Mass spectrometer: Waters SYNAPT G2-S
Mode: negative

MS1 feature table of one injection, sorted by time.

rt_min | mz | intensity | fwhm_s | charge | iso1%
6.18 | 602.827 | 3.5e2 | 34 | - | -
6.18 | 292.889 | 3.4e2 | 10 | - | -
6.18 | 465.847 | 2.5e2 | 15 | - | -
6.18 | 498.827 | 2.1e2 | 10 | - | -
6.18 | 452.875 | 1.7e2 | 8 | - | -
6.19 | 428.897 | 3.9e2 | 13 | - | -
6.19 | 176.960 | 2.7e2 | 7 | - | -
6.19 | 160.976 | 2.6e2 | 25 | - | -
6.19 | 412.862 | 2.5e2 | 12 | - | -
6.19 | 155.947 | 2.1e2 | 11 | - | -
6.19 | 508.841 | 1.8e2 | 10 | - | -
6.19 | 784.808 | 1.3e2 | 8 | - | -
6.21 | 435.853 | 2.6e2 | 8 | - | -
6.21 | 484.880 | 2.0e2 | 42 | - | -
6.21 | 436.876 | 1.9e2 | 42 | - | -
6.21 | 352.859 | 1.8e2 | 17 | - | -
6.23 | 113.990 | 3.8e2 | 9 | - | -
6.23 | 258.916 | 3.8e2 | 11 | - | -
6.23 | 529.790 | 2.6e2 | 14 | - | -
6.23 | 228.892 | 2.4e2 | 24 | - | -
6.26 | 214.914 | 3.3e2 | 26 | - | -
6.26 | 237.872 | 3.0e2 | 9 | - | -
6.26 | 416.892 | 2.6e2 | 23 | - | -
6.26 | 311.936 | 2.1e2 | 14 | - | -
6.26 | 582.842 | 1.5e2 | 16 | - | -
6.27 | 196.922 | 2.8e2 | 8 | - | -
6.27 | 481.024 | 2.7e2 | 8 | - | -
6.27 | 194.940 | 2.7e2 | 10 | - | -
6.27 | 120.938 | 2.6e2 | 18 | - | -
6.27 | 172.941 | 2.5e2 | 9 | - | -
6.27 | 252.937 | 2.4e2 | 8 | - | -
6.27 | 279.856 | 2.0e2 | 23 | - | -
6.27 | 475.837 | 1.9e2 | 4 | - | -
6.29 | 466.891 | 4.2e2 | 10 | - | -
6.29 | 351.253 | 3.9e2 | 25 | - | -
6.29 | 158.978 | 3.7e2 | 26 | - | -
6.29 | 430.836 | 2.8e2 | 41 | - | -
6.29 | 322.910 | 2.7e2 | 8 | - | -
6.29 | 303.846 | 2.1e2 | 18 | - | -
6.29 | 254.916 | 1.9e2 | 8 | - | -
6.31 | 439.268 | 6.1e2 | 4 | - | -
6.31 | 134.865 | 2.4e2 | 22 | - | -
6.31 | 245.895 | 2.3e2 | 11 | - | -
6.31 | 370.887 | 2.2e2 | 21 | - | -
6.31 | 160.921 | 1.9e2 | 10 | - | -
6.31 | 314.873 | 1.5e2 | 5 | - | -
6.32 | 271.050 | 6.8e2 | 8 | - | -
6.32 | 339.036 | 3.4e2 | 8 | - | -
6.32 | 822.785 | 2.7e2 | 8 | - | -
6.32 | 256.235 | 2.3e2 | 41 | - | -
6.32 | 480.847 | 1.9e2 | 15 | - | -
6.32 | 558.885 | 1.8e2 | 28 | - | -
6.32 | 440.852 | 1.8e2 | 21 | - | -
6.32 | 407.027 | 1.4e2 | 5 | - | -
6.32 | 286.970 | 1.3e2 | 18 | - | -
6.34 | 234.872 | 3.5e2 | 7 | - | -
6.34 | 481.028 | 3.4e2 | 4 | - | -
6.34 | 250.965 | 3.2e2 | 28 | - | -
6.34 | 549.012 | 3.2e2 | 7 | - | -
6.34 | 718.852 | 2.8e2 | 24 | - | -
6.34 | 181.976 | 2.4e2 | 47 | - | -
6.34 | 87.009 | 1.9e2 | 20 | - | -
6.36 | 494.910 | 3.7e2 | 13 | - | -
6.36 | 398.908 | 2.7e2 | 6 | - | -
6.36 | 344.937 | 2.0e2 | 8 | - | -
6.38 | 138.020 | 4.5e2 | 9 | - | -
6.38 | 196.025 | 4.3e2 | 9 | - | -
6.38 | 330.917 | 4.1e2 | 6 | - | -
6.38 | 420.905 | 2.4e2 | 22 | - | -
6.38 | 167.919 | 1.9e2 | 20 | - | -
6.38 | 556.881 | 1.7e2 | 19 | - | -
6.39 | 308.099 | 5.0e2 | 35 | - | -
6.39 | 321.858 | 4.5e2 | 13 | - | -
6.39 | 618.828 | 3.9e2 | 9 | - | -
6.39 | 254.920 | 3.8e2 | 6 | - | -
6.39 | 648.823 | 2.8e2 | 8 | - | -
6.39 | 181.002 | 2.2e2 | 6 | - | -
6.39 | 129.976 | 2.2e2 | 13 | - | -
6.39 | 562.896 | 2.0e2 | 15 | - | -
6.39 | 424.885 | 1.8e2 | 10 | - | -
6.39 | 294.888 | 1.7e2 | 13 | - | -
6.39 | 616.825 | 1.3e2 | 12 | - | -
6.41 | 254.907 | 4.9e2 | 10 | - | -
6.41 | 222.961 | 3.5e2 | 6 | - | -
6.41 | 360.974 | 2.7e2 | 42 | - | -
6.41 | 151.923 | 2.6e2 | 11 | - | -
6.41 | 435.855 | 1.6e2 | 12 | - | -
6.44 | 274.884 | 6.0e2 | 21 | - | -
6.44 | 502.903 | 3.3e2 | 18 | - | -
6.44 | 728.838 | 3.0e2 | 10 | - | -
6.44 | 284.267 | 2.6e2 | 39 | - | -
6.44 | 504.860 | 2.4e2 | 6 | - | -
6.44 | 300.912 | 1.8e2 | 11 | - | -
6.46 | 288.955 | 2.5e2 | 7 | - | -
6.46 | 252.938 | 2.3e2 | 8 | - | -
6.46 | 297.902 | 1.3e2 | 8 | - | -
6.47 | 550.833 | 2.1e2 | 12 | - | -
6.47 | 688.837 | 1.6e2 | 12 | - | -
6.49 | 342.872 | 4.1e2 | 17 | - | -
6.49 | 444.890 | 3.8e2 | 13 | - | -
6.49 | 131.970 | 1.5e2 | 9 | - | -
6.49 | 352.854 | 1.5e2 | 6 | - | -
6.51 | 326.903 | 3.2e2 | 19 | - | -
6.51 | 344.875 | 2.7e2 | 24 | - | -
6.51 | 407.851 | 2.4e2 | 10 | - | -
6.51 | 148.958 | 2.0e2 | 14 | - | -
6.52 | 157.012 | 4.4e2 | 37 | - | -
6.52 | 300.908 | 4.4e2 | 7 | - | -
6.52 | 196.985 | 3.3e2 | 9 | - | -
6.52 | 146.938 | 2.1e2 | 13 | - | -
6.52 | 528.823 | 1.8e2 | 9 | - | -
6.52 | 475.836 | 1.7e2 | 8 | - | -
6.54 | 379.921 | 2.8e2 | 13 | - | -
6.54 | 136.936 | 2.7e2 | 11 | - | -
6.54 | 234.921 | 1.5e2 | 7 | - | -
6.54 | 99.926 | 1.5e2 | 12 | - | -
6.56 | 186.929 | 3.0e2 | 18 | - | -
6.56 | 160.922 | 2.9e2 | 56 | - | -
6.56 | 226.966 | 2.2e2 | 10 | - | -
6.56 | 546.833 | 2.1e2 | 15 | - | -
6.58 | 178.934 | 4.7e2 | 11 | - | -
6.58 | 654.844 | 4.0e2 | 11 | - | -
6.58 | 660.865 | 3.1e2 | 8 | - | -
6.58 | 324.897 | 2.4e2 | 23 | - | -
6.58 | 155.946 | 2.2e2 | 9 | - | -
6.58 | 476.838 | 1.9e2 | 12 | - | -
6.58 | 320.925 | 1.9e2 | 10 | - | -
6.58 | 299.094 | 1.8e2 | 7 | - | -
6.59 | 510.885 | 3.6e2 | 15 | - | -
6.59 | 311.934 | 2.8e2 | 8 | - | -
6.59 | 692.831 | 1.9e2 | 18 | - | -
6.59 | 324.861 | 1.8e2 | 19 | - | -
6.59 | 488.893 | 1.8e2 | 13 | - | -
6.59 | 754.798 | 1.6e2 | 9 | - | -
6.59 | 136.933 | 1.4e2 | 10 | - | -
6.62 | 423.273 | 6.2e2 | 7 | - | -
6.62 | 214.144 | 3.9e2 | 5 | - | -
6.62 | 274.062 | 3.0e2 | 14 | - | -
6.62 | 358.936 | 2.7e2 | 6 | - | -
6.62 | 716.818 | 2.3e2 | 8 | - | -
6.62 | 358.874 | 2.3e2 | 21 | - | -
6.62 | 686.811 | 2.1e2 | 11 | - | -
6.62 | 624.866 | 1.8e2 | 10 | - | -
6.64 | 434.908 | 3.9e2 | 5 | - | -
6.64 | 580.839 | 2.9e2 | 18 | - | -
6.64 | 156.895 | 2.7e2 | 52 | - | -
6.64 | 376.881 | 2.5e2 | 20 | - | -
6.64 | 496.886 | 2.4e2 | 23 | - | -
6.64 | 268.867 | 2.0e2 | 21 | - | -
6.64 | 536.882 | 1.9e2 | 12 | - | -
6.64 | 796.825 | 1.7e2 | 14 | - | -
6.64 | 437.253 | 1.6e2 | 14 | - | -
6.64 | 482.854 | 1.4e2 | 10 | - | -
6.66 | 308.917 | 5.2e2 | 37 | - | -
6.66 | 460.871 | 3.2e2 | 46 | - | -
6.66 | 498.822 | 2.8e2 | 30 | - | -
6.66 | 718.855 | 2.3e2 | 13 | - | -
6.66 | 480.849 | 1.8e2 | 15 | - | -
6.66 | 544.826 | 1.6e2 | 20 | - | -
6.67 | 232.924 | 8.6e2 | 91 | - | -
6.67 | 308.097 | 5.0e2 | 12 | - | -
6.67 | 354.924 | 2.9e2 | 20 | - | -
6.67 | 566.812 | 2.0e2 | 10 | - | -
6.67 | 340.870 | 1.8e2 | 5 | - | -
6.67 | 447.910 | 1.7e2 | 10 | - | -
6.67 | 322.899 | 1.7e2 | 14 | - | -
6.67 | 604.830 | 1.6e2 | 11 | - | -
6.67 | 150.938 | 1.5e2 | 19 | - | -
6.69 | 374.906 | 4.7e2 | 43 | - | -
6.69 | 323.219 | 3.8e2 | 27 | - | -
6.69 | 262.927 | 3.4e2 | 11 | - | -
6.69 | 256.911 | 3.1e2 | 59 | - | -
6.69 | 576.862 | 2.7e2 | 54 | - | -
6.69 | 570.889 | 2.7e2 | 34 | - | -
6.69 | 792.853 | 2.5e2 | 12 | - | -
6.69 | 199.097 | 2.4e2 | 12 | - | -
6.69 | 173.082 | 2.2e2 | 24 | - | -
6.69 | 196.027 | 1.9e2 | 5 | - | -
6.69 | 786.837 | 1.4e2 | 16 | - | -
6.71 | 236.096 | 6.7e2 | 6 | - | -
6.71 | 118.966 | 3.5e2 | 52 | - | -
6.71 | 193.085 | 3.5e2 | 13 | - | -
6.71 | 528.858 | 3.0e2 | 31 | - | -
6.71 | 351.250 | 2.8e2 | 31 | - | -
6.71 | 132.928 | 2.3e2 | 14 | - | -
6.71 | 195.066 | 1.7e2 | 17 | - | -
6.72 | 250.964 | 2.8e2 | 21 | - | -
6.72 | 502.896 | 2.8e2 | 18 | - | -
6.72 | 444.891 | 2.7e2 | 8 | - | -
6.72 | 375.064 | 2.4e2 | 4 | - | -
6.72 | 301.059 | 1.6e2 | 7 | - | -
6.72 | 352.856 | 1.4e2 | 5 | - | -
6.74 | 239.090 | 7.3e2 | 13 | - | -
6.74 | 249.964 | 7.2e2 | 15 | - | -
6.74 | 255.054 | 3.4e2 | 10 | - | -
6.74 | 626.874 | 2.8e2 | 11 | - | -
6.74 | 490.898 | 2.5e2 | 11 | - | -
6.74 | 167.919 | 2.5e2 | 12 | - | -
6.74 | 412.859 | 2.4e2 | 6 | - | -
6.74 | 303.847 | 2.2e2 | 12 | - | -
